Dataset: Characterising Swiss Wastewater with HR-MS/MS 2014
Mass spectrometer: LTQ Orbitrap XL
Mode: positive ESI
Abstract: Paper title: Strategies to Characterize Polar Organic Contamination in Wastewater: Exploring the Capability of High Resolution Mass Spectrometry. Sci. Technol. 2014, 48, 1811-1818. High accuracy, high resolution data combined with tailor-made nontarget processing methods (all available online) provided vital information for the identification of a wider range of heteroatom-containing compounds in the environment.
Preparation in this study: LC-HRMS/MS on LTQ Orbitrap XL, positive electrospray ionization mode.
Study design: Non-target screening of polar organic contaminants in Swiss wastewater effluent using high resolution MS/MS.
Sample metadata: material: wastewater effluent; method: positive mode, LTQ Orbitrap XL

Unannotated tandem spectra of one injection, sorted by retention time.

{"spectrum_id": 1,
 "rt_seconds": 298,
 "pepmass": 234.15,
 "ms2": [[215.9971,100],[187.9413,33],[216.8864,31],[206.0418,24],[174.9775,11],[190.0009,11],[173.9473,10],[160.0486,9],[145.8722,9],[191.8635,8],[170.1059,7],[178.0737,7],[218.9905,7],[175.9558,6],[148.0612,6],[164.0280,5],[162.0420,5],[119.8952,5],[198.0138,4],[150.8635,4]]}

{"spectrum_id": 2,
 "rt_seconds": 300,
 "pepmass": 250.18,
 "ms2": [[232.0529,100],[203.9598,47],[221.9587,14],[119.8826,10],[189.8440,10],[207.0578,9],[233.0421,9],[162.2045,7],[234.9590,7],[207.9195,7],[180.0961,7],[135.9744,6],[185.9342,6],[148.0273,4],[206.1947,4],[217.1215,4],[155.9139,4]]}

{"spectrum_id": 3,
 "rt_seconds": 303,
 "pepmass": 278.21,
 "ms2": [[259.9935,100],[186.0113,65],[232.0335,17],[250.0185,14],[260.9773,13],[90.9968,12],[176.0225,11],[235.9908,8],[234.0135,8],[218.0241,8],[209.8939,7],[149.0429,7],[233.0195,7],[241.9693,6],[246.0561,5],[202.0077,5]]}

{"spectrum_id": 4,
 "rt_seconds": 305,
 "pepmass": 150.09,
 "ms2": [[104.8641,100],[73.9430,48],[131.9924,42],[73.0086,24],[132.9922,22],[121.9090,22],[117.9078,21],[105.9923,17],[106.9704,11],[84.0818,9],[107.8645,8],[58.9856,8],[120.0325,8]]}

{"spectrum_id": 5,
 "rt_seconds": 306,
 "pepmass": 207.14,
 "ms2": [[188.9221,100],[178.9448,29],[160.8963,26],[150.8949,15],[138.9143,15],[164.9346,11],[174.9666,10],[190.1012,9],[146.9738,9],[145.0417,9],[132.9794,6],[130.9129,6],[136.9915,6],[102.9211,5],[94.9397,5],[88.9189,5],[148.9545,4],[163.0768,4]]}

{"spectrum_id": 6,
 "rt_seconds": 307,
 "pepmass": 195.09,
 "ms2": [[176.9610,100],[152.9000,88],[164.9103,38],[151.9147,26],[134.9499,24],[137.8880,22],[167.0183,20],[177.9555,19],[149.0753,16],[80.8877,12],[139.0119,9],[81.9690,7],[132.9352,7],[88.9922,6],[124.9652,5]]}

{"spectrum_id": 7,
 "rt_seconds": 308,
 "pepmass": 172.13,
 "ms2": [[154.9023,100],[153.9335,43],[139.9808,26],[115.8872,10],[128.0133,10],[108.8562,7],[130.0658,6],[129.0854,4],[144.0795,4]]}

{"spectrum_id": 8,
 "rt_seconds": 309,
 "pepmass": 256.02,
 "ms2": [[237.9938,100],[238.9692,23],[219.8954,18],[210.0191,15],[185.8482,13],[210.8573,12],[214.0128,9],[224.0613,9],[166.9198,8],[165.9524,8],[199.0341,7],[220.9126,7],[211.9734,7],[195.9863,6],[158.8202,6],[155.9073,6],[227.9374,6],[192.9088,5],[184.0375,4],[186.8016,4]]}

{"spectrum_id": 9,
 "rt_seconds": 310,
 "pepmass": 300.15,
 "ms2": [[281.9863,100],[282.9906,20],[272.0237,19],[254.1128,18],[268.0682,14],[172.0998,13],[285.1228,11],[151.9849,10],[255.9362,10],[240.0225,9],[258.0272,9],[200.0799,8],[263.9906,7],[202.0278,7],[256.9671,6],[229.9940,5],[242.0785,5],[228.1366,5],[265.0209,4],[235.9671,4],[238.2776,4],[225.9100,4]]}

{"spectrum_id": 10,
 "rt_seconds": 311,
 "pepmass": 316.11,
 "ms2": [[283.0333,100],[297.9978,64],[167.8434,52],[148.9028,30],[282.0407,17],[270.0386,16],[283.9649,15],[255.9430,13],[298.9387,11],[272.0407,7],[215.9343,7],[280.0869,7],[288.0502,5]]}

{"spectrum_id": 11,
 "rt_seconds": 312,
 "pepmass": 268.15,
 "ms2": [[250.9752,100],[250.1018,59],[140.9803,42],[155.0658,12],[222.0262,10],[155.9867,8],[231.9861,8],[240.0023,5],[226.0804,5],[207.9463,5],[190.9876,5],[235.9948,4],[232.9824,4]]}

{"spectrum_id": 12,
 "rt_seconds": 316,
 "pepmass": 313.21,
 "ms2": [[265.0228,100],[294.9694,50],[243.9999,10],[221.9370,10],[267.0040,9],[296.0245,7],[243.0090,7],[277.1674,7],[285.1265,6],[225.0032,6],[242.0228,5],[231.1066,5],[213.0234,5],[268.9235,4]]}

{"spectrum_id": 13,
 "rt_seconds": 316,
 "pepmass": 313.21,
 "ms2": [[265.1520,100],[231.1376,59],[92.9763,38],[115.0044,38],[51.9977,38],[247.0960,35],[160.8282,33],[161.8264,33],[100.9453,32]]}

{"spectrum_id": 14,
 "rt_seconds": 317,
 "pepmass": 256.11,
 "ms2": [[237.9662,100],[238.9822,19],[210.8872,12],[219.9488,11],[220.9684,7],[185.8522,7],[183.8968,6],[209.9989,6],[165.9084,6],[223.9981,5],[158.9249,4]]}

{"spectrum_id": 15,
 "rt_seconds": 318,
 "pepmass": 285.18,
 "ms2": [[266.9976,100],[212.9452,42],[205.0410,11],[239.0325,10],[256.9925,7],[240.9872,6],[268.0338,5],[249.0506,5],[243.0443,4]]}

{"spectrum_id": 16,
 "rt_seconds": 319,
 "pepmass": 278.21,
 "ms2": [[260.0359,100],[118.9327,40],[231.9520,26],[157.9615,21],[178.0179,12],[260.9588,11],[236.0104,10],[250.0404,9],[204.0422,8],[218.0709,6],[242.0829,6],[235.0491,5],[246.1125,5],[209.9437,5],[222.0782,5],[207.9822,4],[148.9051,4]]}

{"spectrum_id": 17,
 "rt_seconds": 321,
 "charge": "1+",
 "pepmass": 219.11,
 "ms2": [[200.9757,100],[161.9232,84],[173.9282,65],[172.9526,25],[191.0170,24],[158.8765,22],[201.9345,19],[204.0785,15],[177.0962,15],[189.0011,12],[175.0096,10],[113.0169,10],[163.0048,9],[186.9997,9],[135.0324,8],[148.9832,7],[203.0275,7],[183.0440,6],[109.0159,5],[157.0576,5],[106.8660,5],[144.9607,5]]}

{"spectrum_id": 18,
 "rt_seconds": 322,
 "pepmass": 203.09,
 "ms2": [[156.8994,100],[174.8996,47],[184.8681,47],[115.0016,27],[146.8854,12],[161.0256,12],[186.0664,9],[155.0881,6],[160.0705,5]]}

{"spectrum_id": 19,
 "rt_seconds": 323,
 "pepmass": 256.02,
 "ms2": [[238.0987,100],[167.0497,48],[131.0726,29],[166.0429,25],[68.9000,19],[150.0076,18],[182.0611,15],[103.1176,15],[162.9916,14],[195.2467,14],[144.0902,14],[76.0865,13]]}

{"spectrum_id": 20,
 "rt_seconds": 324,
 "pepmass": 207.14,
 "ms2": [[188.8973,100],[160.9091,46],[191.8958,27],[178.9249,22],[150.9035,21],[165.0640,17],[146.9532,15],[131.0297,14],[162.9322,13],[148.8824,9],[190.0095,8],[177.0011,8],[174.9046,7],[132.9466,6],[144.9086,6]]}

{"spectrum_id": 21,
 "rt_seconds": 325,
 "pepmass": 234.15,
 "ms2": [[159.9033,100],[215.9301,53],[187.9344,49],[216.8845,21],[205.9823,10],[104.0165,9],[191.9214,8],[147.0294,6],[189.9711,5],[148.0780,4],[174.0969,4]]}

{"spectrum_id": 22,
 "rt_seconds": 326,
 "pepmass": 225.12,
 "ms2": [[206.9538,100],[180.9713,95],[178.9822,23],[152.9124,15],[138.9556,10],[164.9159,9],[167.9268,9],[183.0004,8],[196.8788,7],[188.9675,7],[151.9876,6],[163.0166,6],[208.0075,5],[179.9642,5],[192.9296,5],[167.0650,5]]}

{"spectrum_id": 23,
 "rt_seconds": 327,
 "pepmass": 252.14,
 "ms2": [[234.0023,100],[206.0471,49],[234.8863,45],[219.9755,21],[175.9039,7],[117.9920,6],[116.8675,6],[191.9753,6],[216.0209,5],[223.9848,5],[194.0819,4],[209.9733,4]]}

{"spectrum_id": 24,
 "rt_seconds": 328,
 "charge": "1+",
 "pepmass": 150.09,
 "ms2": [[131.9466,100],[121.9119,41],[108.1054,32],[107.0098,22],[104.9543,13],[117.9966,6],[73.9979,6],[119.8769,4]]}

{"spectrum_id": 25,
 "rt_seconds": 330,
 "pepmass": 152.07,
 "ms2": [[134.9642,100],[121.9828,79],[133.9564,62],[123.9443,49],[79.8888,24],[110.0936,19],[105.9597,11],[83.0772,8],[72.0605,7],[123.1245,6],[109.0371,4]]}

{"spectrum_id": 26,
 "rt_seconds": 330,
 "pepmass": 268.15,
 "ms2": [[250.9480,100],[250.0527,85],[141.0137,33],[231.9868,16],[221.9872,14],[232.9776,8],[240.0034,6],[208.0710,6],[235.9883,6],[225.9616,5],[223.9234,5]]}

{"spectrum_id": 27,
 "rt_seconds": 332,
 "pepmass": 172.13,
 "ms2": [[139.9115,100],[153.9041,84],[143.9473,76],[154.9743,46],[88.9120,34],[127.9671,31],[114.0170,26],[129.9767,25],[125.9616,18],[73.9354,11],[96.9615,10],[89.9894,8],[112.0970,8],[94.9822,5],[88.0088,5],[100.1145,4],[84.0410,4]]}

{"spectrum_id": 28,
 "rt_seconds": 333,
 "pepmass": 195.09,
 "ms2": [[176.9289,100],[148.8614,20],[153.0110,19],[137.9538,19],[135.0487,10],[151.0522,9],[133.0539,7],[167.0249,7],[125.0294,6],[88.9296,6]]}

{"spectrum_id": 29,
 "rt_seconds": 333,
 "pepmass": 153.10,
 "ms2": [[134.9769,100],[124.9715,59],[108.9348,25],[107.0412,18],[135.9639,15],[92.9075,14],[84.0298,13],[94.9567,12],[110.9261,8],[96.9489,6],[123.0169,4],[81.0084,4]]}

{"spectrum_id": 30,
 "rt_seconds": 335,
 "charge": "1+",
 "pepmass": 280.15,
 "ms2": [[261.9892,100],[234.0770,25],[236.0657,17],[263.0380,10],[252.0961,9],[237.9933,9],[244.0044,9],[248.1962,6],[220.0374,6],[235.1945,4]]}

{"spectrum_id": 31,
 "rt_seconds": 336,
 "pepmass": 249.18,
 "ms2": [[230.8939,100],[202.9428,32],[220.9375,24],[188.9120,16],[134.9363,10],[192.8735,10],[205.0209,9],[160.9926,8],[206.9872,7],[164.9924,7],[176.9017,5],[167.0432,5],[233.9557,4]]}

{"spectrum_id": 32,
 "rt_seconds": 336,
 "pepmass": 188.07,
 "ms2": [[169.9193,100],[145.9221,23],[170.8538,14],[159.9366,12]]}

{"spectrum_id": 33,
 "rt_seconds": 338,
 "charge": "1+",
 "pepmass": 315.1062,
 "ms2": [[250.0163,100],[159.9089,47],[156.9351,45],[297.9739,38],[155.9622,35],[218.9111,31],[160.8973,29],[217.9115,21],[249.0576,17],[111.9571,10],[270.0197,9],[113.0020,8],[184.1561,7],[202.1853,5],[288.0751,4],[255.9787,4]]}

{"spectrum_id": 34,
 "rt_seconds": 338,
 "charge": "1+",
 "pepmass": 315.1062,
 "ms2": [[156.0761,100],[160.0364,92],[157.0792,69],[250.1297,52],[161.0407,51],[112.0697,22],[218.0212,22],[59.9728,20],[209.9077,17],[246.0480,17],[279.8796,16],[173.0365,16],[273.8056,16]]}

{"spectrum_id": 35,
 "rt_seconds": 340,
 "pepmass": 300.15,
 "ms2": [[281.9902,100],[202.0405,78],[272.0368,37],[267.9940,26],[282.9893,25],[253.9876,20],[230.0214,18],[228.1705,17],[255.9875,17],[239.9682,16],[285.0380,14],[209.0162,13],[257.1083,12],[241.9461,10],[264.0922,9],[229.0176,8],[197.0120,7],[198.0901,6],[225.9992,6],[191.2075,6],[257.8994,5],[185.9259,5]]}

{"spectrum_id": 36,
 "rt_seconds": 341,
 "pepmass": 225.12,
 "ms2": [[181.0063,100],[206.9256,90],[178.8991,13],[188.9733,7],[196.9159,6],[168.9042,5],[164.9953,5],[163.0092,4]]}

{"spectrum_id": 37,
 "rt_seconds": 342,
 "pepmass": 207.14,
 "ms2": [[130.8931,100],[188.9194,95],[116.8845,59],[72.9073,54],[134.8586,22],[164.9722,14],[161.0053,13],[150.9245,12],[148.8635,12],[146.9638,11],[175.0159,9],[179.0315,9],[132.9133,8],[145.0167,4]]}

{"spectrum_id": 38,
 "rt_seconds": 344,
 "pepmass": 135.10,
 "ms2": [[106.9473,100],[117.0371,25],[77.1121,20],[92.8887,16],[86.9536,13],[118.9582,13],[90.0000,8],[73.0000,5],[103.0000,5],[59.0000,4]]}

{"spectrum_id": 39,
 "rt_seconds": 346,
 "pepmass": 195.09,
 "ms2": [[176.9146,100],[148.9616,45],[137.9962,23],[135.0130,17],[167.0430,15],[152.9588,14],[150.9291,12],[179.7975,10],[158.9273,9],[139.0458,8],[88.9966,8],[133.0285,7],[162.9640,7],[121.0174,5],[109.0448,5],[107.0556,4],[165.0661,4],[70.8904,4]]}

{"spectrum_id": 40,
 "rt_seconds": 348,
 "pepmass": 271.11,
 "ms2": [[180.0804,100],[210.0911,59],[182.0960,26],[208.0742,4],[52.0473,4]]}

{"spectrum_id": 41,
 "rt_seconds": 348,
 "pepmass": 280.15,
 "ms2": [[262.0191,100],[263.0673,13],[234.0691,11],[251.9545,9],[250.9591,7],[235.0346,5],[248.1166,5],[219.9406,5]]}

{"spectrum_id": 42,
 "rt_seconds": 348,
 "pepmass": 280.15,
 "ms2": [[231.1165,100],[216.0931,50],[262.1589,37],[103.0385,18],[191.0859,15],[205.1001,12],[203.0821,6],[153.0697,6],[203.1075,5],[212.8427,5],[112.9078,5],[66.0966,4]]}

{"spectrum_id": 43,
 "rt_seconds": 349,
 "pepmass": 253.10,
 "ms2": [[235.0263,100],[235.9138,68],[209.9480,40],[176.9524,17],[216.9884,13],[206.9718,7],[175.0500,4],[205.0800,4]]}

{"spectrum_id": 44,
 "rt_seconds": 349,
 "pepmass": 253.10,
 "ms2": [[180.0806,100],[210.0912,49],[182.0961,33],[181.0883,5]]}

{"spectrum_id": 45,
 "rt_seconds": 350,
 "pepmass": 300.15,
 "ms2": [[282.0207,100],[254.0312,29],[256.1476,24],[255.0647,19],[264.0658,14],[271.9954,14],[210.9977,13],[147.9255,13],[282.8964,12],[186.0572,12],[243.0871,11],[199.9214,10],[252.1517,9],[240.1621,9],[244.1029,9],[228.0081,8],[242.0316,8],[258.0204,7],[240.9486,7],[238.0965,7],[201.9871,7],[268.0810,7]]}

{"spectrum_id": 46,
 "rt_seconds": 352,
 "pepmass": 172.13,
 "ms2": [[140.0098,100],[153.9054,98],[154.8702,61],[89.9385,43],[127.8495,32],[89.0756,30],[97.9776,27],[125.9411,20],[144.0078,15],[71.9859,13],[156.8206,11],[141.9786,10],[124.0468,9],[72.9828,7],[130.0013,7],[123.1188,7],[93.9096,6],[84.0669,6],[113.9404,6],[111.9556,5],[127.0922,5],[124.9968,5]]}

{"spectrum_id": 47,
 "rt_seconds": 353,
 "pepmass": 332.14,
 "ms2": [[314.0411,100],[274.0656,35],[260.0456,33],[272.0251,29],[270.1551,24],[256.8967,22],[286.0418,22],[315.0527,11],[289.9411,11],[258.9190,9],[287.0496,9],[232.1049,7],[288.1617,7],[261.1313,7],[296.0682,7],[304.1329,7],[215.9168,6],[273.1253,5],[301.0594,5],[217.0082,5],[300.0907,4]]}

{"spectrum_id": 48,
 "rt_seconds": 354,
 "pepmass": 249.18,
 "ms2": [[231.0555,100],[205.0719,28],[202.9573,27],[220.9300,24],[192.0535,18],[207.0435,18],[189.0305,15],[234.0414,11],[170.9667,8],[231.8756,7],[185.0397,6],[191.0579,6],[160.9754,5],[193.1422,5],[146.9797,5],[168.9176,5],[136.0085,5]]}

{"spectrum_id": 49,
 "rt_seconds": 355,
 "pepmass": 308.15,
 "ms2": [[290.0661,100],[262.0336,27],[279.9828,15],[290.9569,12],[272.9944,10],[222.1478,10],[208.0676,9],[248.1462,9],[272.0973,8],[264.0436,6],[246.0332,6],[236.0864,5],[230.0207,4],[177.1562,4],[217.9361,4],[251.0752,4]]}

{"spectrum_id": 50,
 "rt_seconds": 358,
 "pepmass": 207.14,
 "ms2": [[116.8796,100],[188.9036,73],[134.8210,44],[160.9319,12],[72.8895,7],[146.8800,7],[150.8705,6],[165.0148,6],[148.9968,6],[179.0316,6],[133.0293,5],[145.0086,5],[130.9733,4]]}

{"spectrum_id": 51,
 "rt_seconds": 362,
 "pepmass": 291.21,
 "ms2": [[248.0044,100],[260.0150,64],[273.0117,13],[247.0773,6],[233.0185,6],[177.0352,5],[243.0516,5],[244.9371,5],[249.0694,4]]}

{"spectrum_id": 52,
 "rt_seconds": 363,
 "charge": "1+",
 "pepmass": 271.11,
 "ms2": [[252.9297,100],[253.9416,40],[224.9527,20],[214.0302,10],[242.9358,10],[157.9526,10],[209.9533,9],[235.0812,8],[239.0123,8],[212.9168,6],[211.0514,6],[239.9914,6],[228.0164,5],[255.9950,5],[197.0275,5],[226.1309,5],[229.0014,4],[227.0003,4]]}

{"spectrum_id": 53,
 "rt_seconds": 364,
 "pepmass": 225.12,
 "ms2": [[206.9286,100],[181.9827,99],[178.9498,41],[180.9629,36],[168.8930,15],[165.0464,13],[196.9718,12],[183.0739,11],[124.8940,8],[136.0527,7],[207.9793,6],[188.9859,5],[150.9263,5]]}

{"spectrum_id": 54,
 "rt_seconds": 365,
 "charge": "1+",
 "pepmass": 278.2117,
 "ms2": [[260.0107,100],[246.9954,11],[261.0298,10],[250.0883,4],[231.9774,4]]}

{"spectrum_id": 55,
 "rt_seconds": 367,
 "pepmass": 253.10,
 "ms2": [[234.9806,100],[235.9345,90],[209.9433,77],[207.9805,16],[176.9332,15],[217.0185,14],[204.9609,9],[206.9688,6]]}

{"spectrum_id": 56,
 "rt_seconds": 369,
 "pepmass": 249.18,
 "ms2": [[230.9466,100],[203.0005,25],[220.9154,23],[188.9209,18],[206.9651,12],[192.9495,10],[233.9830,6],[205.1731,6],[175.0743,6],[146.9265,5],[220.0098,5],[161.0648,5]]}

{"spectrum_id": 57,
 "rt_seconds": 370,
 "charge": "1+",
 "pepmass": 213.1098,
 "ms2": [[153.9563,100],[195.8827,65],[185.8780,11],[197.0334,6],[157.9261,5]]}

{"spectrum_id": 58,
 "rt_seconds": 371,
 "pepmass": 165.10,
 "ms2": [[146.9027,100],[118.9473,77],[104.8798,67],[122.8814,66],[136.9430,36],[92.8961,21],[132.8960,8],[90.8879,7],[148.0467,6]]}

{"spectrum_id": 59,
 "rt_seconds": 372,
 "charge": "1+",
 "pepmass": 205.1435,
 "ms2": [[188.9802,100],[161.0398,36],[164.9954,25],[146.8681,22],[150.9423,20],[174.9924,19],[178.9979,14],[163.0295,12],[136.9675,12],[116.9007,12],[149.0001,11],[132.9671,9],[134.9932,8],[130.9937,8],[122.9747,7],[107.0345,7],[191.9530,7],[144.9734,7],[189.9685,6],[171.0397,5],[163.7968,5],[88.9379,4]]}

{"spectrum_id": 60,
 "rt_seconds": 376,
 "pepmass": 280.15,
 "ms2": [[251.0478,100],[262.0056,48],[250.0798,27],[235.9921,21],[252.0465,18],[234.1095,18],[235.1188,14],[263.0280,13],[238.0242,6],[244.1472,5],[195.1177,4],[195.9663,4],[248.0123,4]]}
